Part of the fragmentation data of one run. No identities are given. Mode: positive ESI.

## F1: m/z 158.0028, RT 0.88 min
MZ  Abund
97.0051  12
98.9580  8
106.9640  8
106.9914  100
114.9711  21
115.9520  9
125.0016  64
126.9579  8
128.0744  8
132.9583  8
133.9793  9
135.9452  14
146.9615  17
158.0048  39

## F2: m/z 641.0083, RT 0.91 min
MZ  Abund
185.9411  23
227.9615  15
331.9663  17
361.1960  32
402.3119  19
464.8458  23
504.6615  17
509.3603  24
532.9026  16
563.0215  16
581.9823  31
592.9975  18
602.0333  23
641.0011  100

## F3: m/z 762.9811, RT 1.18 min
MZ  Abund
174.9744  6
331.9516  10
540.0026  15
573.6185  6
582.0214  14
602.0113  21
677.9676  9
684.3098  9
695.9833  21
703.9799  9
721.9354  9
738.9382  12
739.9621  100
740.9716  16

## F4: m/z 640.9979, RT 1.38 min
MZ  Abund
167.0520  50
316.9462  32
354.9726  34
411.7743  28
417.2136  43
441.1624  36
454.8791  27
456.9872  31
494.7460  27
562.0215  30
579.0500  30
602.0153  100
602.0766  27
623.7749  36

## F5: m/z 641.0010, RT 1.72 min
MZ  Abund
245.9386  21
277.9391  29
374.9514  18
490.2892  23
509.6770  21
520.0015  22
524.1608  20
544.6469  20
573.4938  20
599.2064  19
600.0037  22
602.0347  100
615.0267  25
627.5298  21

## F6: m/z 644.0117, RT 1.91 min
MZ  Abund
115.0765  6
205.9841  4
225.9770  5
439.9675  5
565.0345  5
583.0364  5
584.1541  5
601.9945  7
602.0215  7
637.9802  4
641.0012  16
641.5021  7
642.0188  10
644.0135  100

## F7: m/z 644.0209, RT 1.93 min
MZ  Abund
210.9168  59
269.9755  64
286.9512  66
291.9889  36
335.1643  41
369.9669  36
457.9235  43
521.9945  47
554.9170  38
568.0922  50
640.7705  62
641.0054  100
641.0938  79
642.0001  48

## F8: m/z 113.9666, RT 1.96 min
MZ  Abund
90.9470  100
92.9547  14
100.0075  15
100.9423  21
101.9498  20
102.9466  14
108.9556  65

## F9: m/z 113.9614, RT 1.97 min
MZ  Abund
88.9927  4
90.9470  78
100.9401  18
108.0249  10
108.9582  14
113.9629  100

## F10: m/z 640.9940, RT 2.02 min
MZ  Abund
255.0760  16
311.9449  19
313.0291  17
322.9512  16
431.1790  25
477.9922  16
520.2708  18
520.4741  16
522.0031  23
583.1858  26
589.7687  23
602.0112  20
603.0352  32
641.0017  100

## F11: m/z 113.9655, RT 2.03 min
MZ  Abund
90.9462  69
99.0061  10
100.9398  8
108.9588  24
111.0136  7
113.9629  100

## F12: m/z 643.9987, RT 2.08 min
MZ  Abund
230.9031  25
248.9808  27
353.7574  25
375.9635  31
384.8637  27
435.8173  26
478.8181  32
518.0121  41
542.0212  38
563.9034  28
592.5023  26
602.0229  34
617.9918  25
641.0049  100

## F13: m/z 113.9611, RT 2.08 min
MZ  Abund
90.9478  62
100.9432  12
101.9420  6
108.9609  16
109.0182  6
113.9634  100

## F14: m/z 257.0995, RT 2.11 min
MZ  Abund
89.0621  8
133.0829  9
137.0937  6
140.0647  10
159.0329  7
165.0194  6
197.0809  5
213.0891  8
215.1684  6
216.9279  7
239.1424  11
240.9987  5
251.0020  6
257.0989  100

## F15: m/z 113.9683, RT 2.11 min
MZ  Abund
90.9483  100
100.9394  13
108.9591  69

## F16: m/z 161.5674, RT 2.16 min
MZ  Abund
100.9951  50
118.9665  44
122.0397  58
126.0433  94
126.9568  25
134.9644  31
134.9826  33
139.0512  100
139.9786  52
145.0128  48
148.0586  44
159.9723  39

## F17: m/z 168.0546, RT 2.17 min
MZ  Abund
83.9753  5
84.9598  16
125.9868  7
128.9700  5
138.0312  5
139.0719  5
143.9803  7
143.9956  11
144.9564  4
149.9409  7
149.9648  4
155.0187  5
162.0051  7
168.0540  100

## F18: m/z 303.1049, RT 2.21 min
MZ  Abund
120.9753  11
176.9731  8
200.9810  8
222.9904  9
228.9427  8
236.8928  6
279.9970  7
282.0019  8
284.1831  6
285.1770  6
301.1340  8
301.2003  11
303.1066  100

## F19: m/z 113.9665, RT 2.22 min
MZ  Abund
90.9473  72
96.0064  7
100.9428  20
103.0119  9
108.9586  27
108.9827  9
113.9629  100

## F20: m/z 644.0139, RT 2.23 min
MZ  Abund
157.0054  6
216.1003  7
245.8972  7
306.0416  7
331.0872  6
387.0371  5
409.0434  7
431.0381  6
467.0309  5
496.9715  5
594.6934  5
602.0430  7
641.0008  14
644.0088  100

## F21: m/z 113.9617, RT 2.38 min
MZ  Abund
90.9465  58
100.9394  15
101.9467  7
108.9584  32
113.9639  100

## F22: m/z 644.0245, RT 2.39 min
MZ  Abund
182.9735  36
230.9230  46
269.9876  39
355.8483  42
393.9561  34
422.7395  44
490.9120  37
533.0270  49
538.4694  35
538.7368  47
554.3503  37
602.0237  100
641.0033  59
641.5075  70

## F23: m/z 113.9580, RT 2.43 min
MZ  Abund
90.9473  100
99.0066  11
100.9424  21
108.9590  21

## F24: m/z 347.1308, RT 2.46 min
MZ  Abund
79.0550  10
131.9296  9
151.9786  7
155.1402  10
158.9696  7
185.0300  8
191.0180  7
211.1302  6
237.9948  8
256.9706  10
282.9764  6
340.8584  7
341.0127  7
347.1282  100

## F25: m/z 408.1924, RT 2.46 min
MZ  Abund
211.0503  10
236.0520  8
250.0329  10
287.1099  11
305.1584  8
314.9997  7
319.9888  8
325.9621  10
337.0133  12
349.1892  8
363.1653  7
371.9081  8
383.9840  13
408.1935  100

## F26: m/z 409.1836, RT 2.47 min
MZ  Abund
383.9860  4
407.1876  100
409.1818  64

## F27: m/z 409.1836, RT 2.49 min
MZ  Abund
349.1832  11
383.9911  5
407.1876  100
409.1849  60

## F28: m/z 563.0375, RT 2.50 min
MZ  Abund
156.0082  6
175.0036  5
271.0319  13
293.0125  100
294.0201  10
295.0115  14
311.0230  10
312.0359  4
313.0125  6
326.0142  5
326.9893  6
332.9208  4
363.0084  6
482.2680  6

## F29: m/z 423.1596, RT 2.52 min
MZ  Abund
118.9962  8
153.0488  8
176.9916  10
189.0409  11
207.0485  12
220.9616  8
277.0952  14
280.9299  8
334.8140  8
363.1643  12
363.9855  8
372.7802  10
421.1628  84
423.1586  100

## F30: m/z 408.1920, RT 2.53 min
MZ  Abund
165.9701  3
189.0868  3
223.9336  3
242.9481  4
269.1259  3
283.9525  4
289.9393  3
318.9992  6
325.9688  5
349.1820  53
350.1895  8
353.0544  4
365.0723  4
408.1928  100

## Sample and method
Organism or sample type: Homo sapiens
Mass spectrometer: maXis impact HD
Study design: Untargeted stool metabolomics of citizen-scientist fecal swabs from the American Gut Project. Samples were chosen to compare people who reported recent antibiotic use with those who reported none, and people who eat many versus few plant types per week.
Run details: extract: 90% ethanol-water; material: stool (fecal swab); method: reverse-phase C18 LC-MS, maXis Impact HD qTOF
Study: American Gut Phase 1 - Metabolomics
Keywords: human, stool, fecal, metabolome
Accession: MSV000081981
